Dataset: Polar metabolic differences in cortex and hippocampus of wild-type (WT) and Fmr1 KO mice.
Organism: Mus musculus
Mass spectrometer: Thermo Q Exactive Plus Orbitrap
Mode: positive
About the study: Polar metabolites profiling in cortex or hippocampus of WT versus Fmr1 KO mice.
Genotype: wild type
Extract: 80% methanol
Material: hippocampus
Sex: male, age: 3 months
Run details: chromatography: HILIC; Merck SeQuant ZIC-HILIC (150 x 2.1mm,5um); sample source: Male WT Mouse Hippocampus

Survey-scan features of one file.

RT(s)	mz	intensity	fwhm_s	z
114	181.122	6.4e5	24	-
114	204.105	5.7e5	8	-
114	324.201	4.5e5	16	-
114	223.133	4.4e5	24	-
114	476.307	4.1e5	13	-
114	262.165	3.6e5	18	-
114	113.096	3.3e5	23	-
114	200.164	3.1e5	18	-
114	243.123	2.7e5	16	-
114	338.217	2.1e5	8	-
114	398.326	2.0e5	21	-
114	219.174	1.7e5	17	-
114	243.159	1.6e5	11	-
114	87.623	1.6e5	28	-
114	265.216	1.5e5	23	-
114	212.201	1.5e5	13	-
114	813.684	1.4e5	43	-
116	344.279	9.4e5	16	1
116	155.107	9.3e5	21	-
116	336.201	8.4e5	16	-
116	81.070	4.7e5	31	-
116	278.159	4.6e5	13	-
116	258.116	3.0e5	20	-
116	306.191	2.7e5	13	-
116	246.170	2.7e5	16	-
116	301.216	2.6e5	14	-
116	129.091	2.5e5	28	-
116	283.154	2.3e5	24	-
117	303.173	8.0e5	10	-
117	183.102	7.4e5	18	-
117	432.280	7.0e5	11	-
117	131.070	6.1e5	16	-
117	93.070	4.7e5	24	-
117	240.196	2.6e5	8	-
117	151.075	2.1e5	47	-
117	290.286	2.0e5	13	-
117	316.265	1.9e5	10	-
117	73.065	1.5e5	10	-
117	330.227	1.5e5	13	-
119	257.222	7.0e5	11	-
